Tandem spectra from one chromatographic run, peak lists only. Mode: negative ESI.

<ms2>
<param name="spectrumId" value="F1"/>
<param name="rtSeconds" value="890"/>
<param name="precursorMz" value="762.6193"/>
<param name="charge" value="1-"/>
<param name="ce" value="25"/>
<mzs>87.6549 112.9837 227.8909 330.8264</mzs>
<intensities>9 100 17 11</intensities>
</ms2>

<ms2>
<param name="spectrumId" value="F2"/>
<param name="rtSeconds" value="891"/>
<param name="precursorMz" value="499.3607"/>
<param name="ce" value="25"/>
<mzs>77.9133 125.0952 158.9765 174.9538 187.0956 226.9633 243.1218 250.8957 255.2315 261.1332 294.8853 354.6700 374.8514 455.5366 499.3615</mzs>
<intensities>8 100 24 7 42 23 42 8 93 44 27 9 8 9 49</intensities>
</ms2>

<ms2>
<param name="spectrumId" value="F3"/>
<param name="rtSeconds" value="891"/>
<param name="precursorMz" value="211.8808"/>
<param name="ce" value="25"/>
<mzs>126.9032 211.8809</mzs>
<intensities>100 20</intensities>
</ms2>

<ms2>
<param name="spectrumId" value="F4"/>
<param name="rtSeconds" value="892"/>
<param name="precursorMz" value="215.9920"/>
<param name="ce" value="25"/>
<mzs>144.0071 215.9913</mzs>
<intensities>2 100</intensities>
</ms2>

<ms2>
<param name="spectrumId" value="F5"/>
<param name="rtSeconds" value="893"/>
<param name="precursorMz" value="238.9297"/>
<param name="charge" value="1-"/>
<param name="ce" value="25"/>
<mzs>102.9550 112.9838 126.9032 170.8821 171.0099 175.1398 177.0891 195.1367</mzs>
<intensities>100 8 21 3 5 2 3 5</intensities>
</ms2>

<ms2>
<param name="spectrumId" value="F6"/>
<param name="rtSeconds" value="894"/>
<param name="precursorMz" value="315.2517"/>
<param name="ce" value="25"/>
<mzs>79.0044 112.9837 144.8850 162.0885 178.8965 178.9572 246.8831 246.9427 287.2198 315.2518</mzs>
<intensities>2 5 2 2 3 3 3 4 2 100</intensities>
</ms2>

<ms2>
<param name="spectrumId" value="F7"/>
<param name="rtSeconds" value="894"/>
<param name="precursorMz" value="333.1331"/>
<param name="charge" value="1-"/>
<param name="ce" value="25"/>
<mzs>110.9254 112.9837 152.8940 189.9744 196.8827 258.2903 265.1206 265.1459 309.7697</mzs>
<intensities>3 21 4 2 11 2 2 100 2</intensities>
</ms2>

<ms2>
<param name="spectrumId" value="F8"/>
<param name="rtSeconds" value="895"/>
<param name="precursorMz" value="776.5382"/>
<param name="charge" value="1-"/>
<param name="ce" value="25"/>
<mzs>126.9032 170.9444 230.1495 732.2186</mzs>
<intensities>100 2 2 2</intensities>
</ms2>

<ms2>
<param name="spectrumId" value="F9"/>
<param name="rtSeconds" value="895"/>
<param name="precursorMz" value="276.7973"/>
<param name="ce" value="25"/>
<mzs>106.1446 126.9032 276.7972</mzs>
<intensities>1 38 100</intensities>
</ms2>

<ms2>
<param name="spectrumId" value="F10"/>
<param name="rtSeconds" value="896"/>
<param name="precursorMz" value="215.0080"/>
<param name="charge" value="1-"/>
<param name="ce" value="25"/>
<mzs>214.9585 215.0079 215.0469 215.0565 215.1269</mzs>
<intensities>1 100 1 1 1</intensities>
</ms2>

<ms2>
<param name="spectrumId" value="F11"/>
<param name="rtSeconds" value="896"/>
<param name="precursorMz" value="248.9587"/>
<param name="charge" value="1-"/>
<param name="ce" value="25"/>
<mzs>112.9838 126.9031 136.9079 180.9107 180.9707</mzs>
<intensities>100 1 3 6 2</intensities>
</ms2>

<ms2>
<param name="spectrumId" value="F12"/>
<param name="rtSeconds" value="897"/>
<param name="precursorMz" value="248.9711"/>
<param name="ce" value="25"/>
<mzs>112.9838 136.9078 180.9112 248.9713</mzs>
<intensities>100 3 6 55</intensities>
</ms2>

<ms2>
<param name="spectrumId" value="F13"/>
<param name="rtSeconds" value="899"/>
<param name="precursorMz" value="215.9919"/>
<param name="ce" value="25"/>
<mzs>144.0072 157.8617 215.9919</mzs>
<intensities>2 1 100</intensities>
</ms2>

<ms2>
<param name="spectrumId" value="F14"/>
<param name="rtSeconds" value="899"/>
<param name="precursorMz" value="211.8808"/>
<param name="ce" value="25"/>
<mzs>126.8807 126.9031 211.8807</mzs>
<intensities>1 100 23</intensities>
</ms2>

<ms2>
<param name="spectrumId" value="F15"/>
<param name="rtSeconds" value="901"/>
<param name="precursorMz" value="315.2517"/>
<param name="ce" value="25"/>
<mzs>92.8579 109.8618 112.9839 134.9115 178.8962 178.9570 210.0678 246.8836 246.9430 287.2202 315.2515</mzs>
<intensities>2 2 4 2 3 3 2 3 5 4 100</intensities>
</ms2>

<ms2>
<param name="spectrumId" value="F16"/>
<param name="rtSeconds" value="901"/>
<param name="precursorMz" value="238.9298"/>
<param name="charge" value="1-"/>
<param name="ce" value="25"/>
<mzs>102.9551 112.9837 126.9030 128.0932 151.1110 170.8822 171.0098 195.1364 223.0264 225.1050</mzs>
<intensities>100 9 17 2 2 3 3 7 5 3</intensities>
</ms2>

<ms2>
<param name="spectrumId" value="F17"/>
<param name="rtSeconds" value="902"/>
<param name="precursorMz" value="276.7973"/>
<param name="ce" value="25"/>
<mzs>108.0509 126.9032 174.9539 209.0774 276.7971</mzs>
<intensities>1 38 1 1 100</intensities>
</ms2>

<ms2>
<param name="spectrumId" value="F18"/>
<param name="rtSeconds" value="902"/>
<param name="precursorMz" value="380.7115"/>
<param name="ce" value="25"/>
<mzs>126.9033 176.8985 184.8603 244.8857 319.8682 360.7942 363.3848 380.7116</mzs>
<intensities>100 7 6 8 6 6 6 57</intensities>
</ms2>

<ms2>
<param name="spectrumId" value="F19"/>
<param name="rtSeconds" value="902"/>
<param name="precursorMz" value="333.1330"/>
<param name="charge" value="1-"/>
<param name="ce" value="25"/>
<mzs>112.9838 196.8832 214.7868 220.8810 229.8276 264.8710 265.1133 265.1214 265.1460 265.1790</mzs>
<intensities>16 12 2 3 3 3 3 2 100 3</intensities>
</ms2>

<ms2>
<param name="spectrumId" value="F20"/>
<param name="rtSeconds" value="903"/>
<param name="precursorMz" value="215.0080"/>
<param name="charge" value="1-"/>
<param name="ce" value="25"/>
<mzs>214.9590 215.0078 215.0467 215.0561</mzs>
<intensities>1 100 1 1</intensities>
</ms2>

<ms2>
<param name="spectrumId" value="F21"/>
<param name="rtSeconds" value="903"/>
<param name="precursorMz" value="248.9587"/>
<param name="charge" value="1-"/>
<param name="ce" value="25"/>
<mzs>112.9838 136.9081 180.8970 180.9110 180.9713</mzs>
<intensities>100 4 1 7 2</intensities>
</ms2>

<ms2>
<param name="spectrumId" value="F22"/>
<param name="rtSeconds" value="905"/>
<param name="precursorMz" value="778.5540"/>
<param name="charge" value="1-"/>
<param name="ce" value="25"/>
<mzs>88.9331 93.0943 110.9338 112.9838 124.9670 126.9031 144.8947 147.9120 186.7828 202.1353 230.0985 553.2654 570.2047</mzs>
<intensities>2 2 2 3 2 100 2 2 2 2 2 2 2</intensities>
</ms2>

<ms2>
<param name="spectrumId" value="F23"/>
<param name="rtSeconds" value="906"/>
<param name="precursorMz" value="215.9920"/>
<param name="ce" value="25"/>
<mzs>144.0072 157.8615 215.9916</mzs>
<intensities>2 1 100</intensities>
</ms2>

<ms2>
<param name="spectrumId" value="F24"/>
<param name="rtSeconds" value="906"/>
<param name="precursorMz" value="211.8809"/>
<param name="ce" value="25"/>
<mzs>126.9031 211.8806</mzs>
<intensities>100 22</intensities>
</ms2>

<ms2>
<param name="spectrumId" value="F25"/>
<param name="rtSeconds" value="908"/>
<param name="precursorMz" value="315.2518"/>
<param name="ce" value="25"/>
<mzs>104.1424 112.9836 126.9035 144.8758 178.8960 178.9572 227.8365 246.8821 246.9431 315.2516</mzs>
<intensities>2 6 3 2 2 3 4 4 5 100</intensities>
</ms2>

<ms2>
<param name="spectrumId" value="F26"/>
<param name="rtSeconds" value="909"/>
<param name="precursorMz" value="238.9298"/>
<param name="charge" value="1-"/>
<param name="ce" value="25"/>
<mzs>87.9652 102.9551 112.9839 126.8794 126.9033 170.8804 171.0104 179.2231 191.1524 195.1371 223.0270 227.8961 227.9179</mzs>
<intensities>2 100 11 3 17 3 3 2 2 7 16 3 2</intensities>
</ms2>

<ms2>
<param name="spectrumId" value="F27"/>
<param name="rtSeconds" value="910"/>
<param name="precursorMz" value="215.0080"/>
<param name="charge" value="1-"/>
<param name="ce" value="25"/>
<mzs>214.9593 215.0079 215.0466 215.0569</mzs>
<intensities>1 100 1 1</intensities>
</ms2>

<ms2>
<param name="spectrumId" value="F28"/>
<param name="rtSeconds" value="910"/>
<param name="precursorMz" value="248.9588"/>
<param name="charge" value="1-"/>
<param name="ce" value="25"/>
<mzs>112.9838 136.9083 180.8956 180.9112 180.9704</mzs>
<intensities>100 4 1 5 1</intensities>
</ms2>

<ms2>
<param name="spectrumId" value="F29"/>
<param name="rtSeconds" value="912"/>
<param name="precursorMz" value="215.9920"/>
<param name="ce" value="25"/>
<mzs>144.0072 157.8616 215.9919</mzs>
<intensities>2 1 100</intensities>
</ms2>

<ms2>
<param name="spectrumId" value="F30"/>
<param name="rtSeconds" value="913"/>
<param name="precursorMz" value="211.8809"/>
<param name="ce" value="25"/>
<mzs>126.9030 211.8804</mzs>
<intensities>100 23</intensities>
</ms2>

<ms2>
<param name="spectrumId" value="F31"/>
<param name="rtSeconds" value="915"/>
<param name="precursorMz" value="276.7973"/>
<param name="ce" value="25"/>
<mzs>126.9032 209.0764 228.5121 276.7971</mzs>
<intensities>37 1 1 100</intensities>
</ms2>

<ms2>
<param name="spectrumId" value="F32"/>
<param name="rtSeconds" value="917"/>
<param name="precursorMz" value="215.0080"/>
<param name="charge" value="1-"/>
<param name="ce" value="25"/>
<mzs>214.9592 215.0079 215.0470 215.0571</mzs>
<intensities>1 100 1 1</intensities>
</ms2>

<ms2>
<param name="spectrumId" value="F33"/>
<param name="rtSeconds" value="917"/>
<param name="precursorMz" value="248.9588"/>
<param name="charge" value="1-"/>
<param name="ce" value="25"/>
<mzs>112.9838 136.9081 180.9112 180.9707</mzs>
<intensities>100 4 5 2</intensities>
</ms2>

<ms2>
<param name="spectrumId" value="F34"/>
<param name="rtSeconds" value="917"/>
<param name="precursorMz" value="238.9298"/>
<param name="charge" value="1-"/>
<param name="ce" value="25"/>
<mzs>102.9551 112.9841 126.9032 171.0113 171.0632 195.1381 223.0257</mzs>
<intensities>100 7 20 4 2 5 4</intensities>
</ms2>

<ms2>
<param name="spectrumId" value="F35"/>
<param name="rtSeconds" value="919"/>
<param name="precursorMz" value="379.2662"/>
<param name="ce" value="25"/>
<mzs>75.9364 123.0251 146.9592 155.0815 174.9542 226.8714 242.9419 254.1756 271.9985</mzs>
<intensities>2 1 3 1 100 6 14 1 2</intensities>
</ms2>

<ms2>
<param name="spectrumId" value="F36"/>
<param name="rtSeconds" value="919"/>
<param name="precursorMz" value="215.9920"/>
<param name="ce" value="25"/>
<mzs>144.0071 157.8615 215.9918</mzs>
<intensities>2 1 100</intensities>
</ms2>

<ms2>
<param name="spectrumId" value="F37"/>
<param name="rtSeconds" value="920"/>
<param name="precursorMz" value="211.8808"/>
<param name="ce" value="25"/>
<mzs>126.9032 211.8806</mzs>
<intensities>100 24</intensities>
</ms2>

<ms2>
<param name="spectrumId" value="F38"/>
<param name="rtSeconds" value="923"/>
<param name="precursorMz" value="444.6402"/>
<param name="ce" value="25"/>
<mzs>104.9520 110.9262 126.9032 228.8431 228.8642</mzs>
<intensities>8 6 100 10 8</intensities>
</ms2>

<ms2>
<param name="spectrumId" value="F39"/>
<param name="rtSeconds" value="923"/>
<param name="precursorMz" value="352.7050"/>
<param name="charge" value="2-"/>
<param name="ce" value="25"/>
<mzs>97.1688 102.6530 126.9032 206.0726 208.1751 216.9382 301.5433 352.7050 390.2772 641.6715</mzs>
<intensities>2 2 48 2 2 3 3 100 2 3</intensities>
</ms2>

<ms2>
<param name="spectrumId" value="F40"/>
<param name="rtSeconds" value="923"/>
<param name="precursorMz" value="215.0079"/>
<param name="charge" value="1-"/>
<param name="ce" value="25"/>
<mzs>214.9592 215.0078 215.0467 215.0571 215.0697</mzs>
<intensities>1 100 1 1 1</intensities>
</ms2>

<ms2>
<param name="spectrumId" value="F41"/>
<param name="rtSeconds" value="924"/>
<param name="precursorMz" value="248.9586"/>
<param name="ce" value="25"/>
<mzs>99.9243 112.9838 134.0324 136.9079 140.8418 180.9107 180.9712</mzs>
<intensities>2 100 1 3 1 6 1</intensities>
</ms2>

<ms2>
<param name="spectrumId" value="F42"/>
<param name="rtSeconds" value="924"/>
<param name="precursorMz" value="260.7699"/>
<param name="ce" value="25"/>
<mzs>110.9242 125.0956 126.9032 187.0958 260.7699</mzs>
<intensities>3 13 100 33 78</intensities>
</ms2>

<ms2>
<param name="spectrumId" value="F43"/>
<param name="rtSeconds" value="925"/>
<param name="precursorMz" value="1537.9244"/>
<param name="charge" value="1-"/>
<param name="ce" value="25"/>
<mzs>79.8300 87.6493 98.0055 105.9917 108.9435 127.9127 168.0382 179.6355 256.8367 272.8030 279.2325 279.2628 415.2241 853.4362 1088.0802 1469.9318</mzs>
<intensities>14 17 12 13 15 16 15 13 16 15 100 23 37 27 16 26</intensities>
</ms2>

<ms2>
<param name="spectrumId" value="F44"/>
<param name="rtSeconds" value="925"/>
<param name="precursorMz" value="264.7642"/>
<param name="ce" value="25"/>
<mzs>95.0032 96.9582 112.9840 126.9031 196.8825 197.8632 220.8117 264.7647</mzs>
<intensities>3 13 5 100 5 3 12 63</intensities>
</ms2>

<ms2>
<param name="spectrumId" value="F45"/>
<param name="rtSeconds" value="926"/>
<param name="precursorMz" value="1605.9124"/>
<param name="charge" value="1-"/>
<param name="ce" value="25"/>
<mzs>77.4206 78.6614 98.2560 108.1026 124.2188 126.4249 231.6099 279.2296 359.2581 682.9636</mzs>
<intensities>58 63 78 60 59 52 68 100 62 60</intensities>
</ms2>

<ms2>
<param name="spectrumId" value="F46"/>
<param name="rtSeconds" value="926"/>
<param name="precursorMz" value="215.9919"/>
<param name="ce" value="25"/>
<mzs>125.8720 144.0071 157.8621 215.9918</mzs>
<intensities>1 2 1 100</intensities>
</ms2>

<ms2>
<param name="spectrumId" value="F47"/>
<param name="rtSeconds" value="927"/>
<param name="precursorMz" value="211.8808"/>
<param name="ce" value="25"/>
<mzs>126.9032 211.8808</mzs>
<intensities>100 22</intensities>
</ms2>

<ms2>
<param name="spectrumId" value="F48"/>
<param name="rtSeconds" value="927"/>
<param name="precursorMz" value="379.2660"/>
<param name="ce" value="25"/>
<mzs>108.8672 146.9596 174.9542 184.8617 242.9413 265.1480</mzs>
<intensities>2 4 100 3 14 2</intensities>
</ms2>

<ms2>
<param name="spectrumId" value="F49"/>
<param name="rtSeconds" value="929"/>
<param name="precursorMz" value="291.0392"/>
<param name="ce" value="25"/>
<mzs>154.8967 291.0391</mzs>
<intensities>5 100</intensities>
</ms2>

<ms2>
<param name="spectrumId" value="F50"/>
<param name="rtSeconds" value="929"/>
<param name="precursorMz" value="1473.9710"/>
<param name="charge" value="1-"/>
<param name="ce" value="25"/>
<mzs>78.9575 96.0273 96.9677 147.1318 152.9939 186.8541 201.1427 279.2309 280.2343 305.2469 396.2287 415.2231 416.2267 433.2338 441.2397 695.4604 721.4775 777.5017 831.4595 857.4595 975.9412 1473.9618</mzs>
<intensities>20 2 2 2 35 2 2 100 3 19 2 39 2 13 5 18 16 2 2 2 2 5</intensities>
</ms2>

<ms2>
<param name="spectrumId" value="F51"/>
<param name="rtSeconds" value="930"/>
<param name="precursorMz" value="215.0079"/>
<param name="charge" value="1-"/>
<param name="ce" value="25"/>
<mzs>215.0079 215.0469 215.0570</mzs>
<intensities>100 1 1</intensities>
</ms2>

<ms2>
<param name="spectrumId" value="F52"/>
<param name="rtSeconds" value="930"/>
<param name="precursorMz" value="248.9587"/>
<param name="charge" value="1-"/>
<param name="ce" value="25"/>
<mzs>112.9838 126.9034 136.9080 180.8959 180.9125 180.9716 181.0472</mzs>
<intensities>100 2 2 1 4 1 1</intensities>
</ms2>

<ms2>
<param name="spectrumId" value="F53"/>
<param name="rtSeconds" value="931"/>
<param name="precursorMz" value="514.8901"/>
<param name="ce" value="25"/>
<mzs>75.7669 76.6439 93.3503 108.4440 143.2175 144.8877 174.9540 242.9413 267.4711</mzs>
<intensities>12 11 13 12 13 15 100 76 13</intensities>
</ms2>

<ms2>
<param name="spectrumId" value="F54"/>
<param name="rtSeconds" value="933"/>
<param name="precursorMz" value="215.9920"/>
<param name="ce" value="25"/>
<mzs>125.8718 144.0073 157.8612 215.9915</mzs>
<intensities>1 2 1 100</intensities>
</ms2>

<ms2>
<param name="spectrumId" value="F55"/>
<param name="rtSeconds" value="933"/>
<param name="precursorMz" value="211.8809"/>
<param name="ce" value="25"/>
<mzs>126.9032 211.8807</mzs>
<intensities>100 24</intensities>
</ms2>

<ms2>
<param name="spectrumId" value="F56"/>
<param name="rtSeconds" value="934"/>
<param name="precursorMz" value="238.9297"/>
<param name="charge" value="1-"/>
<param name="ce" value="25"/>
<mzs>93.1088 102.9551 112.9842 126.9031 170.8818 171.0110 195.1375 223.0256</mzs>
<intensities>2 100 11 20 3 4 9 3</intensities>
</ms2>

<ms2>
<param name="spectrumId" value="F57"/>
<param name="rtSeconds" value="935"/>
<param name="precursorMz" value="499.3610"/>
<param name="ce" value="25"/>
<mzs>121.1343 125.0953 126.9031 158.9759 187.0957 226.9636 227.8473 243.1230 255.2307 261.1333 294.8817 304.9099 325.3343 499.3626</mzs>
<intensities>8 88 15 19 47 17 16 38 100 49 15 8 7 48</intensities>
</ms2>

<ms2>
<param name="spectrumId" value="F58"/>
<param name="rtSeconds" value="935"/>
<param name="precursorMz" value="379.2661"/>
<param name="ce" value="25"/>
<mzs>110.9243 126.9031 146.9600 174.9541 184.8606 242.9417 366.3810</mzs>
<intensities>2 3 3 100 3 11 2</intensities>
</ms2>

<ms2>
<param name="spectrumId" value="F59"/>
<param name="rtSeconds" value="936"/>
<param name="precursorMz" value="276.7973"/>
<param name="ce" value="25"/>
<mzs>110.9317 126.9032 276.7972</mzs>
<intensities>1 40 100</intensities>
</ms2>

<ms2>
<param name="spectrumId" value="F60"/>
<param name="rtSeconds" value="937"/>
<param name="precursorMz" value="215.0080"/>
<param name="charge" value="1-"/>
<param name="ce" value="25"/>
<mzs>214.9580 215.0077 215.0466 215.0559</mzs>
<intensities>1 100 1 1</intensities>
</ms2>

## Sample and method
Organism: Mus musculus
MS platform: Thermo Q Exactive Plus Orbitrap
Method: negative mode, reversed phase C18
Material: liver
Time: 16 weeks
Genotype: wild type
Treatment: normal diet
Sample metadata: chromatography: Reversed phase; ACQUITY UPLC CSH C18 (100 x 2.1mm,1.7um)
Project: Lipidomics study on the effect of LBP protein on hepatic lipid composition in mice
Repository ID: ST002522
